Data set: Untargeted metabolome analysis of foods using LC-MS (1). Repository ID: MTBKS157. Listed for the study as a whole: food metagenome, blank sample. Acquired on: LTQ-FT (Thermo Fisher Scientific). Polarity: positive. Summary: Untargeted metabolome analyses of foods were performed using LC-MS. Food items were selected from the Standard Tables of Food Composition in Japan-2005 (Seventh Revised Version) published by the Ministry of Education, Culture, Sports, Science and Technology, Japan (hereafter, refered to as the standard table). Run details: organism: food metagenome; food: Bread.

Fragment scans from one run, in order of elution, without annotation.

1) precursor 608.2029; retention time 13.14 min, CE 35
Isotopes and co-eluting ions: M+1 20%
314.1741 (35) | 476.1836 (1000) | 477.1918 (306)

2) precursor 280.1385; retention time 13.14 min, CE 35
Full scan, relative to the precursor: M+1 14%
221.1358 (13) | 234.1978 (21) | 262.1078 (1000)

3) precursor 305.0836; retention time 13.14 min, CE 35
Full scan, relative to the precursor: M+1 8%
114.9630 (1000) | 118.9726 (31) | 142.9173 (26) | 150.9586 (30) | 171.0391 (147) | 173.0714 (34) |
184.7779 (33) | 194.9685 (352) | 203.1365 (37) | 211.0253 (177) | 213.0750 (791) | 214.8195 (104) |
229.0652 (36) | 242.9973 (31) | 251.1705 (20) | 254.9713 (74) | 258.9888 (34) | 261.2396 (128) |
264.0500 (49) | 269.1519 (147) | 280.1732 (44) | 287.2349 (752)

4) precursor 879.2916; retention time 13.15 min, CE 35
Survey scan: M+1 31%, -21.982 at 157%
347.1963 (109) | 393.2637 (77) | 509.2012 (449) | 510.2037 (29) | 527.3541 (11) | 555.2856 (678) |
556.3425 (51) | 671.2747 (600) | 672.3891 (40) | 699.2906 (13) | 717.3779 (1000) | 718.4329 (93) |
833.3707 (57) | 843.2897 (11) | 861.6711 (14)

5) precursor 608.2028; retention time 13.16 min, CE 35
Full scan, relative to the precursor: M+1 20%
314.1729 (28) | 476.1725 (1000)

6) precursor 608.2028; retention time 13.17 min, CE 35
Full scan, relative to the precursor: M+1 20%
314.1970 (20) | 476.1700 (1000) | 477.2833 (72)

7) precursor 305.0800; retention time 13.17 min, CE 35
114.9796 (1000) | 142.8166 (18) | 151.0183 (18) | 157.0309 (134) | 171.0359 (88) | 185.1647 (21) |
194.9376 (445) | 203.0874 (28) | 211.0122 (34) | 213.0203 (708) | 214.1482 (27) | 215.1327 (24) |
229.1575 (28) | 245.1806 (33) | 255.0898 (65) | 256.7861 (25) | 259.1178 (122) | 261.1932 (69) |
269.2150 (66) | 272.9548 (52) | 280.2101 (20) | 287.2012 (657)

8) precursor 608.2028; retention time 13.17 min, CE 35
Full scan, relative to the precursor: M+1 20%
314.2534 (24) | 315.1885 (17) | 476.2610 (424) | 477.2220 (1000) | 478.2072 (428)

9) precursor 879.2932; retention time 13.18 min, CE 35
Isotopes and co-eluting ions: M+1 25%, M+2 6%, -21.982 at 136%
347.1744 (84) | 393.2859 (65) | 509.2360 (392) | 510.2659 (29) | 555.3055 (677) | 556.3053 (19) |
671.4090 (531) | 672.3584 (32) | 717.3128 (1000) | 718.4509 (67) | 731.4244 (12) | 833.3963 (63) |
834.3780 (10)

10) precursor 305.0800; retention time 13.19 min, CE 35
114.9328 (1000) | 118.9878 (22) | 151.0706 (22) | 156.9089 (195) | 171.1248 (57) | 173.0540 (27) |
194.9907 (481) | 206.1418 (23) | 211.0192 (78) | 213.0385 (718) | 215.1434 (32) | 227.0140 (31) |
229.2067 (72) | 243.0410 (52) | 255.1417 (109) | 259.0257 (75) | 261.0848 (36) | 268.9105 (66) |
273.1843 (38) | 286.0847 (76) | 287.0840 (696) | 289.1777 (17)

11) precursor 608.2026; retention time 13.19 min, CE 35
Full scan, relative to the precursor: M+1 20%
296.3264 (10) | 314.0881 (23) | 315.0554 (17) | 316.1628 (12) | 460.3118 (11) | 476.1797 (374) |
477.1801 (1000) | 478.2159 (636)

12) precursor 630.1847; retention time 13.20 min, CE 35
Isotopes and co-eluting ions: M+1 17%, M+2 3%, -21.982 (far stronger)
216.0044 (42) | 305.1279 (283) | 347.3530 (26) | 348.2002 (301) | 467.8422 (10) | 498.2322 (1000) |
569.3949 (13) | 570.3188 (13) | 612.0798 (26)

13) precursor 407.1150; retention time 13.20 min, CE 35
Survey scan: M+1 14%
203.1717 (90) | 227.1403 (20) | 245.0981 (104) | 287.0953 (54) | 305.0124 (12) | 317.0596 (28) |
329.4080 (14) | 347.1385 (1000) | 348.1770 (31) | 361.2428 (11) | 362.1699 (38) | 389.2784 (697) |
390.3702 (36)

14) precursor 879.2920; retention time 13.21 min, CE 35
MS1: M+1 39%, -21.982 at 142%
347.1924 (87) | 393.1908 (75) | 509.2668 (378) | 555.2950 (558) | 556.2993 (19) | 671.3440 (481) |
672.3033 (49) | 717.3574 (1000) | 718.4472 (100) | 819.2812 (19) | 833.3903 (84)

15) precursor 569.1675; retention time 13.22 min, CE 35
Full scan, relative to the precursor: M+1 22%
227.0464 (13) | 347.1657 (56) | 365.1391 (106) | 389.1741 (684) | 390.2399 (40) | 407.1779 (1000) |
408.2421 (60) | 442.8416 (14) | 449.2828 (27) | 509.3057 (245) | 510.2762 (25) | 551.3017 (136) |
552.3221 (13)

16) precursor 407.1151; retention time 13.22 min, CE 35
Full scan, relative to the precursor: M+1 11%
203.0099 (116) | 227.0894 (15) | 245.1381 (111) | 287.1527 (55) | 317.0980 (29) | 329.3054 (12) |
347.1490 (1000) | 348.2328 (54) | 362.1714 (13) | 377.0336 (12) | 389.2359 (847) | 390.2524 (35)

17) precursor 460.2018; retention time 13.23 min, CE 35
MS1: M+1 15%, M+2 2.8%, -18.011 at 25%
144.9010 (65) | 162.8456 (199) | 256.8610 (26) | 262.8775 (58) | 271.1262 (69) | 297.8082 (153) |
306.7331 (67) | 324.9166 (1000) | 342.4094 (152) | 343.1503 (409) | 347.3564 (51) | 366.9652 (25) |
370.2419 (33) | 400.2460 (23) | 414.2680 (24) | 424.0290 (103) | 433.9269 (39) | 439.4880 (219) |
441.4817 (128) | 442.2047 (521) | 448.3438 (23) | 450.9286 (50)

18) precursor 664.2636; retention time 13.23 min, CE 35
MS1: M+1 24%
187.0837 (91) | 189.1687 (14) | 205.0206 (472) | 271.2459 (14) | 324.9940 (47) | 331.1445 (434) |
349.0927 (1000) | 366.1378 (36) | 366.9481 (542) | 384.7357 (22) | 493.3071 (12) | 511.1043 (589) |
527.2512 (14) | 528.9155 (694) | 529.5302 (34) | 547.1403 (12) | 582.6846 (10) | 599.3447 (10) |
628.3947 (13) | 646.0285 (64) | 646.6552 (18)

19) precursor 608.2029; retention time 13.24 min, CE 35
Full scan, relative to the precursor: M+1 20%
314.2380 (20) | 316.1046 (11) | 476.2764 (420) | 477.2575 (1000) | 478.2648 (558)

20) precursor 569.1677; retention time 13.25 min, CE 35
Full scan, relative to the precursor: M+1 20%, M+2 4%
227.1122 (16) | 347.2560 (35) | 365.1979 (90) | 389.1819 (646) | 390.2016 (25) | 407.2156 (1000) |
408.2833 (43) | 449.1190 (27) | 509.2300 (260) | 510.2151 (25) | 551.2725 (134)

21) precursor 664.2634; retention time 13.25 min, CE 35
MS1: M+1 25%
187.0701 (85) | 204.9096 (565) | 228.9669 (12) | 244.1856 (12) | 271.1120 (17) | 280.1614 (15) |
282.9875 (14) | 306.7456 (23) | 325.2808 (36) | 331.1431 (548) | 339.8509 (12) | 349.0938 (1000) |
366.9422 (703) | 424.7603 (100) | 482.1495 (11) | 510.5724 (111) | 511.1902 (515) | 528.9371 (660) |
590.4680 (21) | 611.2866 (56) | 628.4254 (20) | 630.5850 (34)

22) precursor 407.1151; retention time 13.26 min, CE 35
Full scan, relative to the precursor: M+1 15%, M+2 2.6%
203.0948 (146) | 227.0757 (35) | 245.1403 (117) | 287.2192 (59) | 317.1778 (21) | 347.2101 (1000) |
348.1825 (34) | 377.3062 (13) | 389.1790 (789) | 390.1599 (17)

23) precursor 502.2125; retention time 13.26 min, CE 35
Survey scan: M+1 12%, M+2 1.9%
187.0754 (1000) | 204.9133 (916) | 222.7498 (31) | 287.3116 (28) | 307.2400 (60) | 322.1782 (54) |
324.9577 (34) | 330.9858 (669) | 339.9944 (35) | 349.0197 (735) | 357.0621 (31) | 358.4308 (23) |
366.8778 (530) | 384.9443 (40) | 405.6835 (15) | 421.0913 (35) | 434.4014 (35) | 457.5036 (35) |
461.0657 (23) | 466.0894 (19) | 484.2552 (290) | 488.3890 (24)

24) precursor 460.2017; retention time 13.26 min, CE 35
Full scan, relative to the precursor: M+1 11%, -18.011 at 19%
152.1834 (55) | 162.8120 (261) | 262.8687 (105) | 271.0588 (62) | 279.8882 (91) | 289.0718 (56) |
298.1871 (51) | 325.0759 (1000) | 334.0793 (52) | 341.9858 (52) | 342.9971 (446) | 345.3804 (68) |
358.1187 (63) | 366.9542 (52) | 369.4186 (57) | 374.2039 (46) | 423.8214 (88) | 424.4876 (97) |
441.4990 (235) | 442.2383 (521) | 448.2771 (158) | 450.1898 (196)

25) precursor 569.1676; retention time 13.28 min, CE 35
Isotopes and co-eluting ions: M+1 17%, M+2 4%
227.0808 (11) | 347.2245 (36) | 365.1747 (68) | 389.1783 (713) | 390.2773 (20) | 407.1835 (1000) |
408.2681 (34) | 449.2712 (19) | 509.2227 (233) | 510.2366 (16) | 551.3508 (133)

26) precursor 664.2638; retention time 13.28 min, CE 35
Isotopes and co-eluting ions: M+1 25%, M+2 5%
187.0813 (102) | 205.0453 (435) | 271.1006 (13) | 288.8524 (14) | 324.9116 (63) | 331.1669 (530) |
349.1150 (1000) | 366.8865 (488) | 419.2324 (12) | 472.0995 (11) | 484.1992 (15) | 493.2253 (33) |
510.4752 (84) | 511.1753 (516) | 527.1449 (10) | 529.0500 (824) | 547.1278 (10) | 646.0759 (62)

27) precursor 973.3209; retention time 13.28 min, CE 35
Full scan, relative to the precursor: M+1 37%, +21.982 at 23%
324.8196 (760) | 365.3431 (58) | 486.3133 (333) | 486.9719 (484) | 498.2985 (163) | 549.3362 (88) |
558.9066 (118) | 630.3266 (1000) | 648.8441 (698) | 660.8748 (72) | 728.2025 (44) | 751.7921 (81) |
811.1014 (936) | 851.6155 (40) | 853.3847 (143) | 935.3423 (164)

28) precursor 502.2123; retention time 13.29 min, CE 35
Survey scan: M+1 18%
180.8003 (18) | 187.0024 (1000) | 204.9683 (768) | 222.7739 (20) | 304.3256 (23) | 322.0392 (43) |
331.1149 (576) | 339.1963 (19) | 348.9903 (747) | 361.1134 (39) | 366.3290 (67) | 366.9501 (326) |
384.9454 (26) | 412.1436 (64) | 435.8984 (21) | 462.9032 (42) | 466.2682 (21) | 484.2451 (336) |
485.3116 (18) | 490.8279 (47) | 491.8373 (27) | 492.8195 (32)

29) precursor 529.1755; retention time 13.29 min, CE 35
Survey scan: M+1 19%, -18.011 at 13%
187.0658 (124) | 306.2045 (36) | 313.0488 (43) | 331.2525 (168) | 336.9706 (62) | 347.1299 (150) |
349.2211 (1000) | 365.2947 (306) | 366.2273 (570) | 367.2523 (302) | 407.1807 (42) | 437.4429 (37) |
447.8870 (31) | 468.0579 (201) | 469.1834 (96) | 493.1737 (173) | 507.2462 (52) | 510.3645 (231) |
511.1433 (483) | 518.0637 (45) | 519.2862 (73) | 520.5187 (88)

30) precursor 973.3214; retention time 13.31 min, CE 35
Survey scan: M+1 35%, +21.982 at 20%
426.6678 (127) | 486.7591 (605) | 488.0106 (1000) | 603.3414 (139) | 648.3660 (306) | 680.1816 (161) |
754.2465 (213) | 756.5420 (177) | 812.4330 (135) | 830.8660 (183) | 913.9504 (385) | 956.4036 (351)

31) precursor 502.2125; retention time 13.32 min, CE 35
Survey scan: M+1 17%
186.9857 (1000) | 204.8942 (781) | 322.1953 (24) | 331.2209 (380) | 340.2442 (23) | 348.9471 (474) |
366.3214 (70) | 367.0096 (291) | 377.9969 (30) | 380.1832 (20) | 406.7724 (21) | 444.7939 (31) |
465.3120 (20) | 466.0977 (35) | 476.5262 (21) | 483.2103 (68) | 484.2133 (242) | 485.1280 (46) |
485.7606 (27) | 490.8194 (61) | 492.3889 (35) | 493.3897 (57)

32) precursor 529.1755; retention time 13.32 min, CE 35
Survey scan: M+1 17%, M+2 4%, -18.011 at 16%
186.9961 (106) | 205.0119 (61) | 270.8195 (74) | 331.1769 (256) | 347.2883 (95) | 348.4263 (661) |
349.2036 (1000) | 365.2194 (127) | 366.2780 (260) | 367.2283 (284) | 397.0048 (78) | 438.2784 (62) |
439.3184 (51) | 461.1814 (69) | 468.2039 (157) | 468.9991 (79) | 483.6933 (61) | 492.8752 (277) |
494.5394 (53) | 510.3151 (133) | 511.1217 (673) | 519.5991 (75)

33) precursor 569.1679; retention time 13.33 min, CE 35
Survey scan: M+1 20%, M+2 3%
227.2353 (16) | 347.3156 (27) | 365.2507 (83) | 366.1813 (14) | 389.1812 (770) | 390.1962 (116) |
407.2319 (1000) | 408.2691 (200) | 409.1103 (14) | 449.1909 (24) | 509.2214 (247) | 510.3711 (49) |
526.1648 (22) | 551.2917 (175) | 552.3205 (57)

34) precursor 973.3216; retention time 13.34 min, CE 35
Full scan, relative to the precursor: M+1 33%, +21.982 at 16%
289.0551 (109) | 325.0667 (606) | 356.7710 (131) | 366.3654 (76) | 486.4274 (758) | 487.0714 (460) |
612.4752 (80) | 627.2812 (74) | 630.3799 (168) | 648.3439 (458) | 649.0319 (1000) | 691.0955 (104) |
753.3197 (168) | 790.2028 (86) | 801.6457 (212) | 805.4377 (104) | 810.6357 (933) | 811.4675 (373) |
833.6799 (78) | 896.3337 (272) | 928.6775 (141) | 929.5310 (93)

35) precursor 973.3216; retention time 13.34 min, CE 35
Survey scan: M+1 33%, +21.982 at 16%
325.0132 (109) | 486.9011 (293) | 495.2659 (46) | 648.7706 (1000) | 771.5933 (104) | 782.0250 (252) |
789.3104 (98) | 811.9944 (194) | 848.3665 (222) | 938.6468 (196)

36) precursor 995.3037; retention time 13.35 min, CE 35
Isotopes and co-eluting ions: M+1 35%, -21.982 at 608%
347.1203 (106) | 509.2478 (453) | 510.1957 (29) | 527.5211 (15) | 671.3041 (763) | 672.4209 (105) |
833.3528 (1000) | 834.3851 (124) | 905.4377 (11) | 935.3792 (11) | 977.3079 (13)

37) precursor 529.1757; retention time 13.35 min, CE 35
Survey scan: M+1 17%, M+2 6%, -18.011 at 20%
187.1005 (151) | 264.9680 (82) | 331.0826 (314) | 337.0687 (83) | 347.2432 (167) | 348.3506 (300) |
349.1042 (1000) | 365.2719 (299) | 366.2234 (397) | 367.3275 (244) | 394.9413 (139) | 408.7850 (102) |
438.2773 (104) | 468.2001 (77) | 485.0703 (153) | 493.2758 (259) | 510.1858 (78) | 511.0534 (788) |
515.2289 (97) | 517.8762 (88) | 518.6052 (143) | 520.3891 (109)

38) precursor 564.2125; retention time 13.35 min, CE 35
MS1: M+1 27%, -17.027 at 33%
204.8954 (136) | 349.1122 (122) | 367.1144 (249) | 401.3369 (48) | 472.9636 (44) | 474.5739 (41) |
478.0165 (42) | 487.0328 (56) | 511.0270 (229) | 527.0753 (40) | 528.3013 (211) | 529.0181 (1000) |
534.1191 (67) | 535.4775 (45) | 545.5042 (104) | 546.1536 (104) | 546.8282 (150) | 550.1339 (96) |
552.9532 (42) | 553.6953 (93) | 554.4309 (64) | 555.2587 (44)

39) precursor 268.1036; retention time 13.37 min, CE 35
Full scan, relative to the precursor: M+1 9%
135.9350 (1000)

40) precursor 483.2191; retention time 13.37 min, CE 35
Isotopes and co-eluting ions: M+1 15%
242.0428 (1000) | 357.9439 (56) | 367.1410 (38) | 375.9438 (15) | 408.9428 (18) | 417.7028 (22) |
431.4389 (12) | 438.5199 (19) | 446.7638 (16) | 456.4933 (14) | 458.4074 (15) | 459.4961 (21) |
460.4905 (33) | 464.1455 (30) | 465.2240 (69) | 466.7386 (37) | 467.6518 (24) | 471.2125 (44) |
472.3243 (33) | 473.7085 (64) | 474.4945 (40) | 476.4887 (18)

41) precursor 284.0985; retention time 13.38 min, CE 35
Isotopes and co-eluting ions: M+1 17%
151.9613 (1000)

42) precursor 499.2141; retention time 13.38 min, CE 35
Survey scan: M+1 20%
241.9934 (1000) | 255.1902 (85) | 258.0669 (225) | 336.9443 (86) | 370.2402 (119) | 409.1143 (115) |
426.7566 (95) | 442.7540 (89) | 454.5074 (117) | 462.1827 (116) | 465.5467 (122) | 466.4638 (153) |
469.0284 (77) | 473.5617 (123) | 476.9400 (261) | 481.0965 (440) | 481.7982 (102) | 483.7029 (100) |
484.7289 (102) | 486.7022 (82) | 487.4972 (133) | 489.8082 (200)

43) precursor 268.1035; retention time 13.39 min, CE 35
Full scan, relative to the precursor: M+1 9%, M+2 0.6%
135.9409 (1000)

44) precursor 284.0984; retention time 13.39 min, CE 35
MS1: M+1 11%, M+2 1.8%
151.9565 (1000)

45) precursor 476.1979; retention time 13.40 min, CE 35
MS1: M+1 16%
151.9592 (172) | 194.0654 (37) | 202.9961 (52) | 248.0947 (42) | 278.2047 (184) | 296.0426 (192) |
314.2075 (812) | 317.3643 (24) | 372.3088 (22) | 391.8466 (32) | 411.3884 (27) | 412.9455 (27) |
414.3293 (36) | 440.2043 (138) | 447.0892 (42) | 449.2264 (60) | 450.0619 (30) | 458.1644 (1000) |
459.2547 (60) | 460.0439 (47) | 463.8333 (26) | 466.7849 (27)

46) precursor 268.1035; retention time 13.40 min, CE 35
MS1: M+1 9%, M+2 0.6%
135.9638 (852) | 136.9744 (1000) | 251.1776 (15)

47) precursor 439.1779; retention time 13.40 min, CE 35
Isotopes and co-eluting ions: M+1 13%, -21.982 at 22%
276.1149 (383) | 277.0789 (377) | 304.3659 (247) | 341.3781 (273) | 355.2128 (672) | 364.9023 (286) |
389.7504 (218) | 395.4419 (335) | 397.7532 (306) | 405.9493 (419) | 410.3740 (416) | 411.3446 (333) |
414.9863 (293) | 416.8297 (211) | 418.4901 (455) | 420.0184 (647) | 421.2474 (1000) | 426.5032 (715) |
427.1054 (233) | 429.3909 (482) | 430.3813 (240) | 432.7798 (379)

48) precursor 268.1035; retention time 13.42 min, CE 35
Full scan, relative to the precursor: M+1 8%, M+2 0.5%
136.0315 (1000)

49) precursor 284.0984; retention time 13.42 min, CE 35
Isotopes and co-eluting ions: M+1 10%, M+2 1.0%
151.9302 (1000)

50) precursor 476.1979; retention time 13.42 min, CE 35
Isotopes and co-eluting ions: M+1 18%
209.8983 (31) | 266.2380 (59) | 296.2070 (187) | 314.1989 (525) | 329.3033 (58) | 342.1509 (29) |
344.1822 (44) | 357.8325 (30) | 391.1233 (36) | 395.1687 (34) | 400.1502 (106) | 413.3176 (42) |
415.0723 (25) | 427.1228 (61) | 430.3289 (49) | 445.6612 (85) | 458.2523 (1000) | 463.9901 (222) |
464.8350 (150) | 466.7726 (256) | 469.4451 (61) | 470.0769 (61)

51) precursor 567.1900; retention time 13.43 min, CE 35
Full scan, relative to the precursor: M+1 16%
182.1142 (246) | 284.0745 (1000) | 405.2884 (85) | 521.4343 (89) | 523.3906 (205) | 527.0944 (149) |
528.3724 (85) | 531.2831 (117) | 538.2208 (126) | 539.3781 (176) | 540.6049 (93) | 544.3978 (218) |
546.5201 (202) | 548.1932 (552) | 549.2431 (261) | 550.5064 (143) | 552.2572 (258) | 553.4025 (370) |
554.4597 (159) | 555.2249 (111) | 557.7608 (211) | 558.4528 (87)

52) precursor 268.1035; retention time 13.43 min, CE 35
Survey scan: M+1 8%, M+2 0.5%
135.9688 (846) | 136.9442 (1000) | 251.2443 (20)

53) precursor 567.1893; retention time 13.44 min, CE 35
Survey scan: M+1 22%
182.1452 (61) | 283.9894 (1000) | 405.1314 (29) | 460.9763 (23) | 485.1656 (23) | 511.0162 (62) |
525.4857 (30) | 529.1384 (42) | 530.3880 (42) | 531.3769 (35) | 542.3546 (29) | 546.9856 (97) |
548.3736 (53) | 549.4191 (131) | 552.5601 (127) | 553.7141 (141) | 554.5047 (32) | 556.1149 (140) |
557.0642 (71) | 557.7625 (34) | 558.4865 (43) | 559.3261 (28)

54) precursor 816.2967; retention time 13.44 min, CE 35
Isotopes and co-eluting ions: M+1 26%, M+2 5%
343.0318 (297) | 348.0670 (267) | 509.2512 (370) | 570.2726 (279) | 654.4976 (368) | 671.3992 (272) |
683.0926 (415) | 687.8572 (345) | 702.3358 (485) | 713.7043 (249) | 734.1152 (275) | 737.6570 (814) |
750.3615 (1000) | 755.5819 (323) | 764.8533 (323) | 778.9820 (439) | 781.8007 (577) | 791.1004 (388) |
797.7839 (404) | 799.9318 (462) | 806.4943 (410) | 807.7425 (381)

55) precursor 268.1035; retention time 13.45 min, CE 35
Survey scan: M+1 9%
135.9906 (797) | 136.9348 (1000) | 233.1194 (10) | 251.2098 (14)

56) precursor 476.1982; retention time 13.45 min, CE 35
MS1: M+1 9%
152.0379 (95) | 194.1617 (48) | 260.1506 (43) | 284.2104 (56) | 296.1462 (256) | 311.2415 (36) |
314.1082 (923) | 347.2368 (35) | 349.2995 (42) | 357.2655 (36) | 381.3871 (42) | 394.0598 (90) |
414.5055 (50) | 416.0118 (33) | 430.8898 (72) | 440.4160 (98) | 442.0987 (49) | 446.2263 (35) |
451.9117 (40) | 458.2479 (1000) | 465.4167 (85) | 466.9206 (51)

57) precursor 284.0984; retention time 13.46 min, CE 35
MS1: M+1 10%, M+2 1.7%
129.1719 (19) | 137.9263 (15) | 152.0656 (1000) | 153.0405 (945) | 187.0124 (17) | 193.0227 (29) |
204.7656 (57) | 224.9847 (95) | 238.2730 (10) | 239.2500 (28) | 253.1430 (60) | 266.1350 (34) |
267.1971 (248) | 276.8152 (24)

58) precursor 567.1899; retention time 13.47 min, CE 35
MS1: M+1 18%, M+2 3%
182.1230 (79) | 284.0723 (1000) | 405.0650 (47) | 474.6685 (49) | 523.0876 (55) | 526.7784 (58) |
528.4166 (63) | 530.6777 (70) | 531.5652 (52) | 535.1092 (55) | 536.1990 (54) | 538.6755 (92) |
539.5551 (77) | 548.2555 (164) | 549.2139 (184) | 550.5054 (330) | 552.6417 (144) | 553.5292 (236) |
555.0375 (146) | 556.0271 (186) | 556.9594 (94) | 557.9604 (110)

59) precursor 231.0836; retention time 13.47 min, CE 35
71.0612 (24) | 99.9725 (93) | 117.1122 (26) | 141.8664 (42) | 142.8161 (145) | 170.0232 (64) |
170.9463 (123) | 182.9671 (57) | 185.1041 (1000) | 200.2108 (28) | 212.9374 (455) | 214.2309 (69)

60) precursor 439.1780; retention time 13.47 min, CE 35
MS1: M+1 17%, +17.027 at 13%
244.1799 (133) | 276.2867 (280) | 277.1955 (219) | 342.1975 (166) | 345.8445 (105) | 347.1348 (259) |
358.2199 (110) | 371.2814 (122) | 382.2949 (118) | 385.2974 (287) | 390.6532 (113) | 395.3832 (142) |
405.9398 (218) | 414.9068 (284) | 416.3004 (215) | 420.4396 (544) | 421.2179 (1000) | 422.4752 (241) |
425.8487 (337) | 429.4836 (276) | 430.2675 (218) | 431.0529 (131)

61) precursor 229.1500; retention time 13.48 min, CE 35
69.9388 (67) | 113.9652 (46) | 123.9548 (71) | 126.0213 (21) | 141.9993 (1000) | 169.9504 (156) |
210.9825 (14)

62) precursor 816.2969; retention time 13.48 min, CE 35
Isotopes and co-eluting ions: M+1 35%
500.6828 (288) | 587.9012 (406) | 654.4695 (291) | 671.2959 (572) | 719.3721 (353) | 721.8461 (292) |
735.2662 (356) | 736.3795 (255) | 743.6745 (931) | 745.2809 (446) | 752.0020 (263) | 755.6793 (282) |
761.7219 (592) | 773.7210 (320) | 780.1197 (388) | 788.8576 (1000) | 793.4155 (341) | 797.7163 (540) |
798.5422 (310) | 802.0257 (421) | 803.6606 (881) | 806.7481 (419)

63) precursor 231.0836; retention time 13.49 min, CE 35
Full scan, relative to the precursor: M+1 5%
143.0136 (175) | 148.8285 (26) | 157.9301 (20) | 159.0722 (29) | 167.1405 (23) | 168.9196 (16) |
170.9079 (71) | 172.9609 (68) | 183.1775 (35) | 184.9982 (1000) | 186.9422 (19) | 213.0737 (187) |
213.9958 (39)
